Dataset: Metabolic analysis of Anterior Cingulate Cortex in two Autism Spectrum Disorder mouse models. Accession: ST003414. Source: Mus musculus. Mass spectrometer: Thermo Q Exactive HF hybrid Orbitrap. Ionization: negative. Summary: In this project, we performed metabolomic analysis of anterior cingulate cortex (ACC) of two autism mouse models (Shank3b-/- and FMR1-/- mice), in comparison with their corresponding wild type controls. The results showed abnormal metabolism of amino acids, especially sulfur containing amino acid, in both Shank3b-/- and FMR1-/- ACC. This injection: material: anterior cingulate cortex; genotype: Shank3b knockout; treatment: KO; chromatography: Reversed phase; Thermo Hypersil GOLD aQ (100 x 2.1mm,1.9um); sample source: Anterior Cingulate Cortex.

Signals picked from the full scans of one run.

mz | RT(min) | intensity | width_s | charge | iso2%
420.9336 | 1.42 | 5.7e5 | 8 | - | -
227.1019 | 1.42 | 4.8e5 | 13 | - | -
306.9822 | 1.42 | 4.7e5 | 9 | - | -
582.9820 | 1.42 | 4.2e5 | 7 | - | -
224.9790 | 1.42 | 3.9e5 | 9 | - | -
728.8816 | 1.42 | 3.9e5 | 7 | - | -
338.9302 | 1.42 | 3.9e5 | 9 | - | -
474.9418 | 1.42 | 3.8e5 | 9 | - | -
492.0069 | 1.42 | 3.7e5 | 7 | - | -
502.9367 | 1.42 | 3.6e5 | 8 | - | -
680.9600 | 1.42 | 3.0e5 | 6 | - | -
646.8775 | 1.42 | 2.9e5 | 8 | - | -
594.9378 | 1.42 | 2.8e5 | 9 | - | -
209.0048 | 1.42 | 2.6e5 | 8 | - | -
600.9136 | 1.42 | 2.5e5 | 7 | - | -
436.9079 | 1.42 | 2.5e5 | 8 | - | -
670.8391 | 1.42 | 2.4e5 | 7 | - | -
638.8911 | 1.42 | 2.2e5 | 7 | - | -
396.9096 | 1.42 | 2.2e5 | 7 | - | -
627.8840 | 1.42 | 2.2e5 | 10 | - | -
486.9625 | 1.42 | 2.1e5 | 7 | - | -
709.8879 | 1.42 | 2.1e5 | 9 | 1 | -
588.8933 | 1.42 | 2.1e5 | 7 | - | -
574.0095 | 1.42 | 2.1e5 | 5 | - | -
428.8577 | 1.42 | 2.0e5 | 8 | - | -
280.0787 | 1.42 | 2.0e5 | 6 | - | -
752.8434 | 1.42 | 1.9e5 | 7 | - | -
698.9319 | 1.42 | 1.9e5 | 7 | - | -
736.8690 | 1.42 | 1.9e5 | 6 | - | -
616.8869 | 1.42 | 1.8e5 | 7 | - | -
422.9313 | 1.42 | 1.6e5 | 7 | - | -
558.0361 | 1.42 | 1.5e5 | 5 | - | -
494.8874 | 1.42 | 1.5e5 | 7 | - | -
510.8609 | 1.42 | 1.4e5 | 7 | - | -
312.0265 | 1.42 | 1.4e5 | 7 | - | -
360.9902 | 1.42 | 1.4e5 | 8 | - | -
507.9790 | 1.42 | 1.4e5 | 6 | - | -
325.0179 | 1.42 | 1.3e5 | 6 | - | -
834.8454 | 1.42 | 1.1e5 | 6 | - | -
406.9568 | 1.42 | 1.1e5 | 6 | - | -
677.9399 | 1.42 | 1.0e5 | 6 | - | -
529.9061 | 1.43 | 1.0e6 | 11 | 1 | 25
512.9341 | 1.43 | 8.3e5 | 11 | - | -
490.9158 | 1.43 | 4.9e5 | 9 | - | -
294.9611 | 1.43 | 4.6e5 | 10 | - | -
376.9642 | 1.43 | 3.9e5 | 9 | - | -
408.9123 | 1.43 | 3.3e5 | 10 | - | -
595.9360 | 1.43 | 3.2e5 | 10 | 1 | 22
654.8651 | 1.43 | 3.2e5 | 7 | - | -
518.9105 | 1.43 | 2.6e5 | 8 | - | -
556.8874 | 1.43 | 2.3e5 | 7 | - | -
626.8860 | 1.43 | 1.9e5 | 9 | - | -
572.9194 | 1.43 | 1.8e5 | 7 | - | -
693.9138 | 1.43 | 1.8e5 | 8 | 1 | -
483.9423 | 1.43 | 1.5e5 | 10 | - | -
492.9134 | 1.43 | 1.5e5 | 8 | - | -
556.9448 | 1.43 | 1.4e5 | 6 | - | -
628.8830 | 1.43 | 1.4e5 | 8 | - | -
233.0111 | 1.43 | 1.3e5 | 11 | - | -
850.8187 | 1.43 | 1.2e5 | 4 | - | -
520.9088 | 1.43 | 1.2e5 | 7 | - | -
656.8631 | 1.43 | 1.1e5 | 5 | - | -
378.9231 | 1.43 | 1.1e5 | 8 | - | -
444.0337 | 1.43 | 1.0e5 | 7 | - | -
392.9383 | 1.45 | 5.9e5 | 9 | - | -
399.9806 | 1.45 | 4.8e5 | 15 | - | -
611.9099 | 1.45 | 4.3e5 | 10 | 1 | 29
140.9881 | 1.45 | 4.1e5 | 14 | - | -
243.0757 | 1.45 | 3.5e5 | 13 | - | -
157.0283 | 1.45 | 3.2e5 | 7 | - | -
610.9118 | 1.45 | 3.1e5 | 10 | - | -
141.0108 | 1.45 | 2.9e5 | 11 | - | -
499.9168 | 1.45 | 2.6e5 | 12 | - | -
572.8615 | 1.45 | 2.1e5 | 8 | - | -
171.0206 | 1.45 | 2.0e5 | 94 | - | -
506.8899 | 1.45 | 2.0e5 | 8 | - | -
481.9843 | 1.45 | 1.8e5 | 8 | - | -
515.8905 | 1.45 | 1.8e5 | 10 | - | -
292.0344 | 1.45 | 1.5e5 | 11 | - | -
579.9623 | 1.45 | 1.4e5 | 6 | - | -
540.9132 | 1.45 | 1.2e5 | 7 | - | -
458.9103 | 1.45 | 1.0e5 | 7 | - | -
414.9570 | 1.47 | 8.7e5 | 14 | - | -
430.9309 | 1.47 | 6.9e5 | 14 | - | -
528.9081 | 1.47 | 5.5e5 | 12 | - | -
141.0486 | 1.47 | 5.0e5 | 12 | - | -
496.9603 | 1.47 | 4.9e5 | 11 | - | -
310.9351 | 1.47 | 4.2e5 | 10 | - | -
416.9528 | 1.47 | 3.9e5 | 15 | 1 | 22
318.9738 | 1.47 | 3.0e5 | 20 | - | -
398.9829 | 1.47 | 2.7e5 | 16 | - | -
278.9872 | 1.47 | 2.5e5 | 10 | - | -
498.9573 | 1.47 | 2.4e5 | 11 | - | -
417.9131 | 1.47 | 1.9e5 | 13 | - | -
214.9062 | 1.47 | 1.4e5 | 15 | - | -
394.9365 | 1.47 | 1.4e5 | 8 | - | -
458.9680 | 1.47 | 1.4e5 | 8 | - | -
498.9189 | 1.48 | 1.4e5 | 11 | - | -
334.9485 | 1.50 | 5.3e5 | 18 | 1 | -
401.9390 | 1.50 | 1.7e5 | 13 | - | -
376.9067 | 1.50 | 1.5e5 | 8 | - | -
278.9295 | 1.50 | 1.3e5 | 9 | - | -
156.9544 | 1.51 | 2.3e5 | 6 | - | -
336.9470 | 1.53 | 1.2e5 | 16 | - | -
303.9616 | 1.53 | 1.6e5 | 22 | - | -
592.9151 | 1.53 | 1.1e5 | 14 | 1 | -
319.9356 | 1.54 | 1.6e5 | 19 | - | -
234.9128 | 1.54 | 1.3e5 | 10 | - | -
608.8896 | 1.54 | 1.3e5 | 13 | - | -
591.9173 | 1.54 | 1.3e5 | 11 | - | -
316.9796 | 1.55 | 8.9e5 | 21 | - | -
193.0234 | 1.57 | 2.6e5 | 5 | - | -
483.1176 | 1.57 | 1.8e5 | 14 | - | -
318.9381 | 1.57 | 1.4e5 | 19 | - | -
130.9446 | 1.57 | 1.0e6 | 7 | - | -
131.9448 | 1.57 | 1.1e5 | 8 | - | -
271.0013 | 1.58 | 4.2e5 | 31 | - | -
467.8950 | 1.58 | 1.5e5 | 15 | - | -
117.9196 | 1.58 | 1.4e5 | 58 | - | -
607.8913 | 1.58 | 1.4e5 | 13 | - | -
450.0948 | 1.58 | 1.1e5 | 5 | - | -
451.0912 | 1.59 | 4.3e5 | 5 | 1 | -
419.0648 | 1.59 | 2.8e5 | 5 | 1 | -
270.0037 | 1.59 | 1.7e5 | 30 | - | -
509.9138 | 1.59 | 1.2e5 | 16 | - | -
510.9117 | 1.60 | 1.1e5 | 17 | - | -
508.9159 | 1.60 | 1.1e5 | 16 | - | -
235.9068 | 1.61 | 2.4e5 | 4 | - | -
322.0586 | 1.61 | 1.6e5 | 26 | - | -
234.9092 | 1.61 | 1.5e5 | 9 | - | -
112.9860 | 1.62 | 2.2e5 | 6 | - | -
234.9897 | 1.62 | 1.0e5 | 2 | - | -
111.0410 | 1.63 | 1.1e5 | 7 | - | -
235.9115 | 1.65 | 2.2e5 | 3 | - | -
234.9142 | 1.65 | 1.3e5 | 3 | - | -
210.9456 | 1.65 | 1.2e5 | 11 | - | -
110.9993 | 1.65 | 1.0e5 | 3 | - | -
236.0425 | 1.66 | 2.2e5 | 2 | - | -
234.9888 | 1.67 | 1.1e5 | 3 | - | -
246.0213 | 1.68 | 3.8e5 | 8 | - | -
113.9266 | 1.68 | 2.1e5 | 67 | - | -
116.9214 | 1.68 | 5.1e5 | 35 | - | -
116.9512 | 1.68 | 1.7e5 | 4 | - | -
230.0474 | 1.70 | 3.8e5 | 9 | - | -
326.0006 | 1.70 | 1.4e5 | 11 | - | -
235.9058 | 1.71 | 2.2e5 | 4 | - | -
149.0475 | 1.71 | 2.0e5 | 11 | - | -
234.9085 | 1.71 | 1.3e5 | 4 | - | -
287.9808 | 1.71 | 1.4e5 | 13 | - | -
234.9621 | 1.71 | 1.1e5 | 21 | - | -
212.9110 | 1.72 | 1.1e5 | 31 | - | -
325.0043 | 1.72 | 8.5e5 | 11 | - | -
235.9121 | 1.72 | 1.9e5 | 4 | - | -
234.9146 | 1.72 | 1.2e5 | 4 | - | -
346.0565 | 1.73 | 5.2e5 | 27 | - | -
236.0391 | 1.73 | 2.7e5 | 4 | - | -
213.9089 | 1.73 | 2.1e5 | 31 | - | -
222.9560 | 1.73 | 1.9e5 | 279 | - | -
116.9347 | 1.74 | 1.0e5 | 4 | - | -
324.0065 | 1.74 | 3.6e5 | 11 | - | -
150.0400 | 1.74 | 1.5e5 | 10 | - | -
210.0082 | 1.75 | 4.7e5 | 13 | 1 | -
264.9830 | 1.75 | 1.9e5 | 11 | - | -
173.1049 | 1.75 | 9.6e5 | 61 | - | -
263.9852 | 1.75 | 1.2e5 | 11 | - | -
235.0409 | 1.76 | 1.6e5 | 4 | - | -
116.9071 | 1.77 | 1.9e5 | 4 | - | -
339.0740 | 1.78 | 1.1e5 | 23 | - | -
235.9088 | 1.78 | 2.6e5 | 6 | - | -
234.9115 | 1.78 | 1.6e5 | 6 | - | -
116.9056 | 1.79 | 2.2e5 | 2 | - | -
116.9250 | 1.79 | 1.1e5 | 7 | - | -
222.1353 | 1.80 | 6.0e5 | 54 | - | -
116.9068 | 1.80 | 2.2e5 | 1 | - | -
290.0438 | 1.80 | 1.4e5 | 28 | - | -
215.0105 | 1.81 | 5.9e5 | 798 | - | -
116.9514 | 1.81 | 2.4e5 | 10 | - | -
235.9881 | 1.81 | 2.0e5 | 18 | - | -
234.9900 | 1.81 | 1.2e5 | 9 | - | -
283.0692 | 1.82 | 1.5e5 | 17 | - | -
204.9427 | 1.84 | 1.9e5 | 62 | - | -
218.0230 | 1.85 | 1.4e5 | 11 | - | -
262.0702 | 1.86 | 1.7e5 | 11 | - | -
278.0443 | 1.86 | 1.4e5 | 10 | - | -
135.0044 | 1.86 | 2.7e5 | 2 | - | -
235.9117 | 1.86 | 2.3e5 | 5 | - | -
116.9313 | 1.87 | 2.3e5 | 4 | 1 | -
135.0592 | 1.88 | 3.1e5 | 3 | - | -
135.0239 | 1.88 | 1.8e5 | 13 | - | -
236.0431 | 1.88 | 1.7e5 | 8 | - | -
235.0450 | 1.88 | 1.1e5 | 6 | - | -
242.0789 | 1.88 | 3.4e5 | 14 | - | -
235.9088 | 1.88 | 2.4e5 | 3 | - | -
233.0088 | 1.88 | 1.1e5 | 13 | - | -
119.0506 | 1.91 | 5.3e5 | 12 | 1 | -
469.1016 | 1.91 | 2.7e5 | 18 | - | -
356.0293 | 1.94 | 3.8e5 | 12 | - | -
338.0877 | 1.94 | 1.3e5 | 8 | - | -
135.0449 | 1.94 | 1.2e5 | 8 | - | -
357.0270 | 1.94 | 6.8e5 | 12 | - | -
163.0405 | 1.94 | 2.2e5 | 13 | - | -
151.0584 | 1.94 | 2.0e5 | 3 | - | -
236.0361 | 1.94 | 2.0e5 | 6 | - | -
433.0446 | 1.94 | 2.0e5 | 8 | 1 | -
358.0242 | 1.94 | 1.2e5 | 11 | - | -
234.9898 | 1.94 | 1.1e5 | 4 | - | -
151.0190 | 1.95 | 1.7e5 | 4 | - | -
296.0080 | 1.95 | 1.4e5 | 12 | - | -
181.0705 | 1.95 | 8.4e5 | 12 | - | -
135.0254 | 1.95 | 3.7e5 | 11 | - | -
235.9599 | 1.95 | 2.6e5 | 89 | - | -
312.9884 | 1.96 | 1.7e5 | 13 | - | -
217.0221 | 1.96 | 1.4e5 | 12 | - | -
297.0054 | 1.96 | 1.4e5 | 11 | - | -
116.9070 | 1.97 | 2.4e5 | 3 | - | -
437.0754 | 1.97 | 1.2e5 | 22 | - | -
432.0468 | 1.97 | 1.1e5 | 8 | - | -
114.9345 | 1.97 | 7.8e5 | 68 | - | -
152.0239 | 1.97 | 3.5e5 | 11 | - | -
150.9948 | 1.97 | 2.4e5 | 4 | - | -
427.9327 | 1.97 | 2.2e5 | 14 | - | -
254.9656 | 1.97 | 2.0e5 | 13 | - | -
223.9490 | 1.97 | 1.8e5 | 13 | - | -
309.0263 | 1.97 | 1.6e5 | 10 | - | -
151.0195 | 1.97 | 1.6e5 | 10 | - | -
309.0475 | 1.97 | 1.4e5 | 9 | - | -
136.0288 | 1.98 | 6.7e5 | 13 | 1 | -
237.9169 | 1.98 | 3.8e5 | 39 | - | -
239.9133 | 1.98 | 2.7e5 | 45 | - | -
224.9471 | 1.98 | 1.5e5 | 13 | - | -
235.9564 | 1.98 | 1.4e5 | 9 | - | -
388.0090 | 1.98 | 1.4e5 | 10 | - | -
252.9679 | 1.99 | 1.2e6 | 13 | - | -
311.9916 | 1.99 | 5.5e5 | 13 | - | -
207.9805 | 1.99 | 2.5e5 | 12 | - | -
426.9348 | 1.99 | 1.1e5 | 10 | - | -
326.9893 | 1.99 | 9.3e5 | 12 | - | -
310.9940 | 1.99 | 4.9e5 | 13 | - | -
333.9736 | 1.99 | 1.6e5 | 14 | - | -
487.9541 | 1.99 | 1.6e5 | 14 | - | -
403.0064 | 1.99 | 1.3e5 | 10 | - | -
428.9305 | 2.00 | 2.7e5 | 14 | - | -
343.9824 | 2.00 | 1.4e5 | 8 | - | -
446.9412 | 2.00 | 1.2e5 | 12 | - | -
248.9573 | 2.00 | 1.1e5 | 10 | - | -
108.0207 | 2.00 | 1.1e6 | 11 | 1 | -
328.9833 | 2.00 | 3.6e5 | 11 | - | -
293.0525 | 2.00 | 2.3e5 | 11 | - | -
133.0161 | 2.00 | 1.7e5 | 12 | - | -
193.9636 | 2.00 | 1.3e5 | 93 | - | -
232.9627 | 2.00 | 1.1e5 | 11 | - | -
217.0347 | 2.01 | 2.6e5 | 14 | - | -
387.0112 | 2.01 | 1.4e5 | 10 | - | -
206.9826 | 2.02 | 2.3e5 | 14 | - | -
404.0041 | 2.02 | 2.2e5 | 10 | - | -
134.0241 | 2.02 | 1.1e5 | 13 | - | -
135.0606 | 2.03 | 6.4e5 | 3 | - | -
118.9331 | 2.03 | 1.5e5 | 360 | - | -
117.0561 | 2.04 | 3.4e5 | 7 | - | -
236.0429 | 2.04 | 1.8e5 | 5 | - | -
235.0445 | 2.04 | 1.2e5 | 5 | - | -
153.0308 | 2.04 | 1.2e5 | 14 | - | -
135.0046 | 2.04 | 4.8e5 | 3 | - | -
135.0360 | 2.04 | 4.5e5 | 6 | - | -
135.0392 | 2.04 | 2.9e5 | 6 | - | -
124.0408 | 2.04 | 2.7e5 | 413 | - | -
150.0188 | 2.04 | 2.1e5 | 14 | - | -
267.9652 | 2.04 | 1.1e5 | 12 | - | -
150.9947 | 2.05 | 2.5e5 | 4 | - | -
379.1015 | 2.06 | 1.7e5 | 5 | - | -
116.9506 | 2.09 | 2.2e5 | 7 | - | -
151.0293 | 2.12 | 2.1e5 | 2 | - | -
205.0357 | 2.12 | 1.3e5 | 12 | - | -
116.9318 | 2.13 | 2.8e5 | 1 | - | -
116.9347 | 2.13 | 1.3e5 | 2 | - | -
235.9922 | 2.13 | 1.0e5 | 75 | - | -
162.9345 | 2.13 | 1.0e5 | 32 | - | -
152.0356 | 2.14 | 1.2e5 | 13 | - | -
306.0587 | 2.15 | 6.1e5 | 12 | 1 | -
359.0039 | 2.15 | 3.8e5 | 14 | - | -
110.0251 | 2.15 | 2.2e5 | 15 | - | -
281.0366 | 2.15 | 1.8e5 | 10 | - | -
368.9845 | 2.15 | 1.7e5 | 14 | 1 | -
374.1577 | 2.15 | 1.3e5 | 6 | - | -
378.1213 | 2.15 | 1.2e5 | 6 | - | -
279.0395 | 2.16 | 6.0e5 | 10 | - | -
360.9986 | 2.16 | 3.9e5 | 12 | - | -
116.9520 | 2.16 | 2.5e5 | 11 | - | -
289.0683 | 2.16 | 2.2e5 | 14 | 1 | -
483.1176 | 2.16 | 1.4e5 | 18 | - | -
122.0252 | 2.17 | 3.9e5 | 502 | - | -
386.9953 | 2.17 | 3.0e5 | 14 | 1 | -
121.0299 | 2.17 | 7.1e5 | 98 | - | -
342.9882 | 2.17 | 4.2e5 | 14 | 1 | -
131.9448 | 2.17 | 1.2e5 | 19 | - | -
303.0842 | 2.18 | 4.0e5 | 14 | 1 | -
112.0521 | 2.18 | 6.8e5 | 63 | 1 | -
325.0662 | 2.18 | 1.3e5 | 12 | - | -
236.9774 | 2.18 | 1.1e6 | 490 | - | -
360.0015 | 2.18 | 4.0e5 | 13 | - | -
200.0568 | 2.18 | 2.4e5 | 13 | - | -
375.0145 | 2.18 | 2.4e5 | 10 | - | -
414.9307 | 2.18 | 1.0e5 | 65 | - | -
181.0511 | 2.19 | 2.6e5 | 9 | - | -
235.9119 | 2.21 | 2.2e5 | 4 | - | -
234.9145 | 2.21 | 1.4e5 | 4 | - | -
116.9069 | 2.22 | 2.3e5 | 4 | - | -
116.9527 | 2.22 | 2.1e5 | 4 | - | -
235.0450 | 2.22 | 1.1e5 | 4 | - | -
237.9781 | 2.24 | 2.0e5 | 140 | - | -
236.0433 | 2.24 | 1.9e5 | 3 | - | -
190.9864 | 2.24 | 1.8e5 | 435 | - | -
234.9894 | 2.24 | 1.4e5 | 7 | - | -
346.0566 | 2.24 | 1.3e5 | 13 | - | -
355.9101 | 2.25 | 2.5e5 | 77 | - | -
280.2371 | 2.25 | 1.2e5 | 545 | - | -
371.9206 | 2.25 | 6.5e5 | 296 | - | -
282.2527 | 2.26 | 1.4e5 | 593 | - | -
234.9621 | 2.26 | 1.1e5 | 3 | - | -
130.1157 | 2.26 | 1.6e5 | 2 | - | -
130.0816 | 2.28 | 1.7e5 | 3 | - | -
130.1137 | 2.28 | 4.0e5 | 3 | - | -
235.9058 | 2.28 | 2.4e5 | 9 | - | -
116.9053 | 2.28 | 2.2e5 | 5 | - | -
100.9340 | 2.29 | 3.6e5 | 61 | - | -
440.9996 | 2.31 | 1.9e5 | 9 | - | -
484.0083 | 2.31 | 1.5e5 | 8 | - | -
258.9586 | 2.31 | 1.2e5 | 6 | - | -
482.0126 | 2.31 | 1.1e5 | 7 | - | -
379.1192 | 2.31 | 1.1e5 | 6 | - | -
377.1236 | 2.31 | 3.4e5 | 6 | - | -
265.0370 | 2.31 | 1.6e5 | 8 | - | -
388.0532 | 2.31 | 1.1e5 | 8 | - | -
378.1213 | 2.31 | 7.8e5 | 6 | - | -
247.0265 | 2.31 | 7.3e5 | 8 | 1 | -
246.0287 | 2.31 | 4.2e5 | 8 | - | -
116.9068 | 2.31 | 2.2e5 | 2 | - | -
483.0104 | 2.31 | 2.1e5 | 7 | - | -
116.9527 | 2.31 | 1.8e5 | 1 | - | -
234.9142 | 2.31 | 1.4e5 | 2 | - | -
235.0440 | 2.31 | 1.3e5 | 1 | - | -
285.2716 | 2.31 | 1.3e5 | 644 | - | -
364.1056 | 2.31 | 1.2e5 | 5 | - | -
293.0322 | 2.32 | 4.5e5 | 8 | - | -
441.9973 | 2.32 | 2.4e5 | 8 | - | -
116.9332 | 2.32 | 1.6e5 | 18 | - | -
389.0511 | 2.32 | 1.5e5 | 7 | - | -
354.0768 | 2.32 | 1.2e5 | 4 | - | -
283.1644 | 2.32 | 1.2e5 | 6 | - | -
292.0343 | 2.32 | 1.4e5 | 8 | - | -
288.0771 | 2.32 | 1.1e5 | 8 | - | -
308.0444 | 2.33 | 4.9e5 | 8 | - | -
212.0909 | 2.33 | 4.4e5 | 7 | - | -
248.0239 | 2.33 | 1.9e5 | 7 | - | -
100.9263 | 2.33 | 3.6e5 | 261 | - | -
272.0996 | 2.33 | 1.6e5 | 7 | - | -
308.0525 | 2.34 | 2.2e5 | 8 | - | -
283.0034 | 2.34 | 1.1e5 | 6 | - | -
130.0602 | 2.34 | 4.6e5 | 5 | - | -
130.0820 | 2.34 | 2.6e5 | 4 | - | -
234.9090 | 2.34 | 1.6e5 | 9 | - | -
236.0390 | 2.36 | 2.8e5 | 33 | - | -
235.0408 | 2.36 | 1.7e5 | 21 | - | -
116.9056 | 2.37 | 2.3e5 | 17 | - | -
236.0429 | 2.37 | 1.9e5 | 3 | - | -
130.0946 | 2.37 | 1.8e5 | 9 | - | -
235.0447 | 2.37 | 1.2e5 | 3 | - | -
451.0911 | 2.37 | 1.1e5 | 14 | - | -
130.1156 | 2.38 | 2.9e5 | 3 | - | -
116.9524 | 2.38 | 2.3e5 | 3 | - | -
229.0392 | 2.39 | 2.2e5 | 9 | - | -
116.9240 | 2.39 | 1.1e5 | 12 | - | -
235.9085 | 2.39 | 2.8e5 | 4 | - | -
234.9083 | 2.40 | 1.4e5 | 7 | - | -
191.9843 | 2.41 | 8.1e5 | 481 | - | -
236.0381 | 2.42 | 2.8e5 | 5 | - | -
116.9511 | 2.42 | 2.0e5 | 5 | - | -
372.9194 | 2.42 | 1.7e5 | 75 | - | -
235.0399 | 2.42 | 1.7e5 | 5 | - | -
175.9630 | 2.42 | 1.3e5 | 329 | - | -
237.9732 | 2.43 | 2.2e5 | 322 | - | -
235.9087 | 2.44 | 2.9e5 | 3 | 1 | -
368.9280 | 2.45 | 6.0e5 | 264 | - | -
412.9342 | 2.45 | 3.4e5 | 293 | - | -
116.9330 | 2.45 | 2.3e5 | 12 | - | -
413.9320 | 2.45 | 2.2e5 | 273 | - | -
235.9126 | 2.45 | 2.1e5 | 6 | - | -
116.9528 | 2.45 | 1.9e5 | 2 | - | -
176.9708 | 2.45 | 1.6e5 | 278 | - | -
116.9075 | 2.45 | 1.5e5 | 6 | - | -
234.9151 | 2.45 | 1.3e5 | 6 | - | -
449.8992 | 2.45 | 1.4e5 | 74 | - | -
446.9057 | 2.45 | 1.2e5 | 199 | - | -
238.9694 | 2.46 | 9.1e5 | 469 | - | -
287.9950 | 2.47 | 3.5e5 | 289 | - | -
177.9687 | 2.48 | 1.1e6 | 306 | - | -
245.9842 | 2.48 | 1.7e5 | 302 | - | -
357.9049 | 2.48 | 1.2e5 | 60 | - | -
411.9367 | 2.50 | 4.9e5 | 283 | - | -
269.2127 | 2.51 | 1.0e5 | 569 | - | -
